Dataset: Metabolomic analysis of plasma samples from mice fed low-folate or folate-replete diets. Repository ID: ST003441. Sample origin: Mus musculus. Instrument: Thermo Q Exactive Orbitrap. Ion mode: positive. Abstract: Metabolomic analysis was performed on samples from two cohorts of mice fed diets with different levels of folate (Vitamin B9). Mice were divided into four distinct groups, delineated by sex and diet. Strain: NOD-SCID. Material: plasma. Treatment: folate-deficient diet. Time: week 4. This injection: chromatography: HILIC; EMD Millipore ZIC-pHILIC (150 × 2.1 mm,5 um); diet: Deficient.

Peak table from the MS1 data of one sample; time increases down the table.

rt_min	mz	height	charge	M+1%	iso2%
5.21	829.753	4.8e5	-	-	-
5.21	621.564	4.7e5	-	-	-
5.21	804.068	2.2e5	3	96	-
5.21	212.011	1.4e5	-	-	-
5.21	151.087	1.1e5	-	-	-
5.21	689.557	1.1e5	-	-	-
5.21	434.334	9.6e4	-	-	-
5.23	212.178	1.7e5	-	-	-
5.23	97.076	1.4e5	-	-	-
5.23	301.139	1.1e5	-	-	-
5.23	336.180	1.0e5	-	-	-
5.23	137.096	8.4e4	-	-	-
5.23	744.588	7.7e4	-	-	-
5.25	194.085	5.2e5	-	-	-
5.25	192.102	1.2e5	-	-	-
5.25	139.098	1.0e5	-	-	-
5.25	193.159	8.1e4	-	-	-
5.25	311.132	8.0e4	-	-	-
5.27	118.086	9.5e5	-	-	-
5.27	189.073	3.5e5	-	-	-
5.27	92.083	3.3e5	-	-	-
5.27	92.639	2.9e5	-	-	-
5.27	146.081	1.8e5	-	-	-
5.27	848.058	1.3e5	3	104	-
5.27	122.071	1.1e5	-	-	-
5.27	843.738	9.8e4	-	-	-
5.27	839.632	9.3e4	-	-	-
5.29	89.060	9.0e5	-	-	-
5.29	621.063	5.7e5	-	-	-
5.29	314.088	4.8e5	-	-	-
5.29	842.401	3.9e5	1	49	-
5.29	312.128	3.4e5	-	-	-
5.29	208.155	1.5e5	-	-	-
5.29	866.767	1.5e5	-	-	-
5.29	92.822	1.2e5	-	-	-
5.29	92.713	1.2e5	-	-	-
5.29	92.785	1.2e5	-	-	-
5.29	934.961	1.1e5	-	-	-
5.29	175.077	1.0e5	-	-	-
5.29	250.988	9.9e4	-	-	-
5.29	163.075	9.6e4	-	-	-
5.29	396.168	9.0e4	-	-	-
5.29	193.095	8.6e4	-	-	-
5.31	141.066	4.7e5	-	-	-
5.31	92.676	2.2e5	-	-	-
5.31	172.153	1.6e5	-	-	-
5.31	92.120	1.3e5	-	-	-
5.31	796.523	1.2e5	-	-	-
5.31	872.767	1.1e5	-	-	-
5.31	254.140	8.8e4	-	-	-
5.31	128.954	8.7e4	-	-	-
5.31	123.040	8.4e4	-	-	-
5.31	788.668	8.2e4	-	-	-
5.31	151.112	7.7e4	-	-	-
5.33	193.088	5.5e5	-	-	-
5.33	841.067	4.0e5	-	-	-
5.33	151.097	2.3e5	-	-	-
5.33	137.082	1.8e5	-	-	-
5.33	192.091	1.8e5	-	-	-
5.33	128.082	1.5e5	-	-	-
5.33	157.067	1.4e5	-	-	-
5.33	824.555	1.3e5	-	-	-
5.33	860.758	1.1e5	-	-	-
5.33	211.169	1.1e5	-	-	-
5.33	109.076	1.1e5	-	-	-
5.33	173.137	1.1e5	-	-	-
5.33	422.184	1.0e5	-	-	-
5.33	92.860	9.8e4	-	-	-
5.33	371.315	9.6e4	-	-	-
5.33	227.139	9.1e4	-	-	-
5.33	420.332	8.0e4	-	-	-
5.33	546.355	7.9e4	-	-	-
5.35	210.114	4.8e5	-	-	-
5.35	861.092	4.2e5	3	123	-
5.35	132.066	3.2e5	-	-	-
5.35	840.398	2.8e5	3	159	-
5.35	313.091	2.6e5	-	-	-
5.35	209.118	1.9e5	-	-	-
5.35	310.147	1.4e5	-	-	-
5.35	127.056	1.3e5	-	-	-
5.35	215.070	1.2e5	-	-	-
5.35	862.431	1.1e5	-	-	-
5.35	258.145	1.0e5	-	-	-
5.35	101.040	9.5e4	-	-	-
5.35	166.123	9.1e4	-	-	-
5.35	544.340	7.7e4	-	-	-
5.37	90.066	1.8e5	-	-	-
5.37	250.080	1.6e5	-	-	-
5.37	92.823	1.5e5	-	-	-
5.37	445.165	1.5e5	-	-	-
5.37	92.785	1.1e5	-	-	-
5.37	746.568	1.0e5	-	-	-
5.37	255.134	1.0e5	-	-	-
5.37	81.045	8.8e4	-	-	-
5.37	87.287	8.6e4	-	-	-
5.39	455.188	8.0e5	1	17	-
5.39	842.735	5.0e5	-	-	-
5.39	212.087	4.6e5	-	-	-
5.39	439.185	2.4e5	-	-	-
5.39	423.183	1.9e5	-	-	-
5.39	212.012	1.5e5	-	-	-
5.39	87.063	1.0e5	-	-	-
5.39	234.918	8.6e4	-	-	-
5.39	185.077	8.3e4	-	-	-
5.39	90.177	8.0e4	-	-	-
5.41	228.098	5.5e5	-	-	-
5.41	573.314	5.1e5	-	-	-
5.41	843.069	3.3e5	-	-	-
5.41	84.508	2.7e5	-	-	-
5.41	144.066	2.5e5	-	-	-
5.41	867.102	2.3e5	-	-	-
5.41	862.094	1.8e5	-	-	-
5.41	212.176	1.7e5	-	-	-
5.41	867.436	1.4e5	3	91	-
5.41	212.897	8.6e4	-	-	-
5.41	92.732	7.8e4	-	-	-
5.41	854.074	7.7e4	-	-	-
5.43	841.400	1.8e5	-	-	-
5.43	237.123	1.6e5	-	-	-
5.43	823.075	1.6e5	-	-	-
5.43	847.725	1.4e5	-	-	-
5.43	244.111	9.8e4	-	-	-
5.43	876.798	9.7e4	-	-	-
5.43	126.091	8.6e4	-	-	-
5.45	148.097	1.9e5	-	-	-
5.45	277.199	9.4e4	-	-	-
5.45	163.075	8.4e4	-	-	-
5.47	574.317	2.0e5	-	-	-
5.47	330.060	1.1e5	-	-	-
5.47	236.916	8.8e4	-	-	-
5.49	405.199	1.5e5	-	-	-
5.50	430.302	9.4e5	-	-	-
5.52	322.847	2.4e5	-	-	-
5.52	326.844	1.5e5	-	-	-
5.54	182.027	1.7e5	-	-	-
5.56	431.305	2.2e5	-	-	-
5.56	186.185	1.3e5	-	-	-
5.58	130.159	5.0e5	1	9	-
5.58	263.168	2.1e5	-	-	-
5.60	121.072	6.3e5	-	-	-
5.60	215.035	1.3e5	-	-	-
5.60	371.217	9.2e4	-	-	-
5.62	84.508	1.7e5	-	-	-
5.62	132.066	8.1e4	-	-	-
5.64	212.105	1.1e5	-	-	-
5.66	136.076	2.0e5	-	-	-
5.66	146.118	1.4e5	-	-	-
5.66	90.066	1.3e5	-	-	-
5.68	514.312	4.9e5	-	-	-
5.68	248.170	2.9e5	-	-	-
5.68	235.050	2.2e5	-	-	-
5.68	132.110	1.1e5	-	-	-
5.68	87.175	1.1e5	-	-	-
5.68	258.108	1.0e5	-	-	-
5.68	127.050	9.4e4	-	-	-
5.68	906.597	9.2e4	-	-	-
5.68	208.108	8.8e4	-	-	-
5.70	132.142	2.4e5	-	-	-
5.70	84.508	2.4e5	-	-	-
5.70	226.180	7.8e4	-	-	-
5.72	138.116	7.4e5	-	-	-
5.72	132.107	4.4e5	-	-	-
5.72	85.028	2.2e5	-	-	-
5.72	521.329	1.3e5	-	-	-
5.72	87.093	1.3e5	-	-	-
5.72	139.125	1.2e5	-	-	-
5.72	139.113	1.2e5	-	-	-
5.72	80.049	1.0e5	-	-	-
5.72	115.075	9.7e4	-	-	-
5.72	689.557	9.1e4	-	-	-
5.72	848.058	8.6e4	-	-	-
5.74	209.092	6.3e5	-	-	-
5.74	132.098	4.1e5	-	-	-
5.74	192.066	3.7e5	-	-	-
5.74	134.106	3.2e5	-	-	-
5.74	91.107	2.8e5	-	-	-
5.74	92.675	1.3e5	-	-	-
5.74	146.060	1.0e5	-	-	-
5.74	180.146	9.4e4	-	-	-
5.74	856.579	9.0e4	-	-	-
5.74	766.572	8.3e4	-	-	-
5.74	92.119	8.1e4	-	-	-
5.76	294.154	3.2e5	-	-	-
5.76	515.316	1.7e5	-	-	-
5.76	221.035	1.4e5	-	-	-
5.76	84.620	1.2e5	-	-	-
5.76	87.063	1.1e5	-	-	-
5.76	380.173	1.0e5	-	-	-
5.76	237.048	9.3e4	-	-	-
5.76	316.137	9.3e4	-	-	-
5.78	83.060	6.2e5	-	-	-
5.78	173.129	3.6e5	-	-	-
5.78	84.508	2.7e5	-	-	-
5.78	86.099	2.6e5	-	-	-
5.78	116.107	2.2e5	-	-	-
5.78	804.068	2.0e5	-	-	-
5.78	284.124	1.5e5	-	-	-
5.78	96.901	1.1e5	-	-	-
5.78	394.189	8.9e4	-	-	-
5.78	96.826	8.0e4	-	-	-
5.78	331.002	7.8e4	-	-	-
5.78	206.140	7.7e4	-	-	-
5.80	872.782	8.7e5	-	-	-
5.80	860.754	2.6e5	3	80	-
5.80	866.429	1.6e5	-	-	-
5.80	798.394	1.4e5	-	-	-
5.80	86.100	1.2e5	-	-	-
5.80	190.107	1.1e5	-	-	-
5.80	98.060	1.0e5	-	-	-
5.80	87.062	9.5e4	-	-	-
5.80	90.177	9.0e4	-	-	-
5.80	92.732	8.9e4	-	-	-
5.80	336.181	8.3e4	-	-	-
5.82	84.285	8.3e5	-	-	-
5.82	96.864	1.6e5	-	-	-
5.82	758.496	1.2e5	-	-	-
5.82	92.822	1.0e5	-	-	-
5.82	210.079	9.9e4	-	-	-
5.82	96.827	9.6e4	-	-	-
5.82	764.520	9.6e4	-	-	-
5.82	192.102	9.5e4	-	-	-
5.82	170.118	8.0e4	-	-	-
5.83	370.233	2.7e5	-	-	-
5.83	875.121	2.0e5	-	-	-
5.83	100.112	1.7e5	-	-	-
5.83	823.074	1.2e5	-	-	-
5.83	140.082	1.1e5	-	-	-
5.83	185.077	9.3e4	-	-	-
5.83	89.729	8.9e4	-	-	-
5.83	84.507	8.7e4	-	-	-
5.83	92.713	8.4e4	-	-	-
5.83	96.900	8.2e4	-	-	-
5.83	248.164	7.7e4	-	-	-
5.85	204.047	7.6e5	-	-	-
5.85	860.420	3.3e5	1	35	-
5.85	90.066	1.8e5	-	-	-
5.85	129.066	1.6e5	-	-	-
5.85	162.112	1.2e5	-	-	-
5.85	229.118	1.2e5	-	-	-
5.85	849.725	1.1e5	-	-	-
5.85	92.119	1.1e5	-	-	-
5.85	195.123	1.1e5	-	-	-
5.85	154.086	9.0e4	-	-	-
5.85	92.859	7.7e4	-	-	-
5.87	87.175	1.7e5	-	-	-
5.87	204.097	1.7e5	-	-	-
5.87	173.173	1.6e5	-	-	-
5.87	866.096	1.5e5	-	-	-
5.87	187.058	1.1e5	-	-	-
5.87	226.118	1.1e5	-	-	-
5.87	746.568	9.9e4	-	-	-
5.89	369.351	7.0e5	1	36	-
5.89	400.244	3.5e5	-	-	-
5.89	204.104	3.0e5	-	-	-
5.89	164.071	2.6e5	-	-	-
5.89	102.091	2.5e5	-	-	-
5.89	204.093	2.3e5	-	-	-
5.89	841.400	1.9e5	-	-	-
5.89	733.556	1.1e5	-	-	-
5.89	146.081	1.0e5	-	-	-
5.89	303.071	1.0e5	-	-	-
5.89	393.290	9.7e4	-	-	-
5.89	87.287	9.7e4	-	-	-
5.89	126.055	9.5e4	-	-	-
5.89	92.785	9.3e4	-	-	-
5.89	167.034	8.6e4	-	-	-
5.89	154.159	8.6e4	-	-	-
5.91	204.198	8.9e5	-	-	-
5.91	842.401	4.9e5	3	94	-
5.91	204.139	4.1e5	-	-	-
5.91	836.744	3.1e5	-	-	-
5.91	92.602	1.8e5	-	-	-
5.91	147.984	1.6e5	-	-	-
5.91	186.160	1.3e5	-	-	-
5.91	87.062	1.1e5	-	-	-
5.91	92.822	1.1e5	-	-	-
5.91	90.177	9.7e4	-	-	-
5.91	731.606	8.7e4	-	-	-
5.93	204.110	8.2e5	-	-	-
5.93	100.112	2.9e5	-	-	-
5.93	186.112	2.0e5	-	-	-
5.93	866.764	1.3e5	-	-	-
5.93	237.196	1.2e5	-	-	-
5.93	258.145	8.3e4	-	-	-
5.95	160.133	4.3e5	-	-	-
5.95	840.398	3.3e5	3	104	-
5.95	102.091	3.3e5	-	-	-
5.95	142.086	2.6e5	-	-	-
5.95	172.097	1.6e5	-	-	-
5.95	151.144	1.3e5	-	-	-
5.95	138.066	1.3e5	-	-	-
5.95	236.916	1.2e5	-	-	-
5.95	115.087	1.1e5	-	-	-
5.97	84.284	8.0e5	-	-	-
5.97	384.221	1.5e5	-	-	-
5.97	812.672	1.3e5	-	-	-
5.99	92.008	7.0e5	-	-	-
5.99	90.066	2.1e5	-	-	-
5.99	830.086	1.5e5	-	-	-
5.99	774.595	1.4e5	-	-	-
5.99	92.785	1.2e5	-	-	-
5.99	145.105	1.2e5	-	-	-
5.99	89.729	9.6e4	-	-	-
5.99	180.102	9.3e4	-	-	-
6.01	112.051	8.6e5	-	-	-
6.01	116.071	7.1e5	-	-	-
6.01	84.044	4.0e5	-	-	-
6.01	167.082	3.7e5	-	-	-
6.01	204.104	3.1e5	-	-	-
6.01	313.176	2.9e5	-	-	-
6.01	204.144	2.8e5	-	-	-
6.01	84.508	2.8e5	-	-	-
6.01	92.602	2.1e5	-	-	-
6.01	109.101	1.9e5	-	-	-
6.01	92.676	1.8e5	-	-	-
6.01	140.118	1.6e5	-	-	-
6.01	190.098	1.5e5	-	-	-
6.01	199.170	1.2e5	-	-	-
6.01	127.074	9.0e4	-	-	-
6.03	212.085	4.6e5	-	-	-
6.03	621.563	4.1e5	-	-	-
6.03	212.104	3.4e5	-	-	-
6.03	204.090	2.7e5	-	-	-
6.03	269.124	1.9e5	-	-	-
6.03	447.347	1.5e5	-	-	-
6.03	126.091	9.9e4	-	-	-
6.03	121.028	9.2e4	-	-	-
6.03	115.095	8.4e4	-	-	-
6.03	78.174	8.2e4	-	-	-
6.05	168.090	9.7e5	-	-	-
6.05	202.180	8.2e5	-	-	-
6.05	829.752	5.4e5	-	-	-
6.05	136.064	2.1e5	-	-	-
6.05	184.108	2.1e5	-	-	-
6.05	549.311	2.1e5	-	-	-
6.05	271.140	1.9e5	-	-	-
6.05	158.081	1.8e5	-	-	-
6.05	92.081	1.7e5	-	-	-
6.05	92.120	1.3e5	-	-	-
6.05	123.092	1.2e5	-	-	-
6.07	118.081	6.1e5	-	-	-
6.07	621.313	6.0e5	2	44	-
6.07	873.117	3.1e5	-	-	-
6.07	86.032	1.2e5	-	-	-
6.09	168.077	5.9e5	-	-	-
6.09	214.099	5.3e5	-	-	-
6.09	327.008	2.8e5	-	-	-
6.09	193.155	2.2e5	-	-	-
6.09	106.086	2.0e5	-	-	-
6.09	182.190	1.5e5	-	-	-
6.09	830.412	1.2e5	-	-	-
6.09	90.177	1.2e5	-	-	-
6.09	87.062	1.1e5	-	-	-
6.09	96.863	1.0e5	-	-	-
6.10	74.087	1.7e5	-	-	-
6.10	184.064	9.2e4	-	-	-
6.12	132.095	5.6e5	-	-	-
6.12	365.207	4.1e5	-	-	-
6.12	132.107	4.0e5	-	-	-
6.12	87.510	2.8e5	-	-	-
6.12	80.049	2.3e5	-	-	-
6.12	87.175	2.0e5	-	-	-
6.12	118.077	1.9e5	-	-	-
6.12	873.450	1.8e5	-	-	-
6.12	245.186	1.6e5	-	-	-
6.12	140.082	1.3e5	-	-	-
6.12	98.071	1.3e5	-	-	-
6.12	175.090	1.2e5	-	-	-
6.12	96.901	1.1e5	-	-	-
6.12	173.137	1.0e5	-	-	-
6.12	251.055	8.9e4	-	-	-
6.14	873.784	7.9e5	3	155	-
6.14	874.786	5.2e5	-	-	-
6.14	131.107	4.1e5	-	-	-
6.14	177.088	2.9e5	-	-	-
6.14	321.202	2.7e5	-	-	-
6.14	132.063	2.1e5	-	-	-
6.14	805.553	1.8e5	-	-	-
6.14	185.165	1.7e5	-	-	-
6.14	212.015	1.7e5	-	-	-
6.14	559.151	1.7e5	-	-	-
6.14	87.093	1.7e5	-	-	-
6.14	96.827	1.2e5	-	-	-
6.14	434.334	1.1e5	-	-	-
6.16	138.116	6.8e5	-	-	-
6.16	83.060	5.5e5	-	-	-
6.16	84.508	3.7e5	-	-	-
6.16	132.097	3.4e5	-	-	-
6.16	548.810	3.4e5	-	-	-
6.16	91.107	2.8e5	-	-	-
6.16	86.951	2.7e5	-	-	-
6.16	132.142	2.6e5	-	-	-
6.16	838.627	2.6e5	-	-	-
6.16	176.066	2.5e5	-	-	-
6.16	90.065	2.5e5	-	-	-
6.16	132.061	2.3e5	-	-	-
6.16	192.131	2.0e5	-	-	-
6.16	176.092	1.9e5	-	-	-
6.16	84.081	1.8e5	-	-	-
6.16	796.582	1.8e5	-	-	-
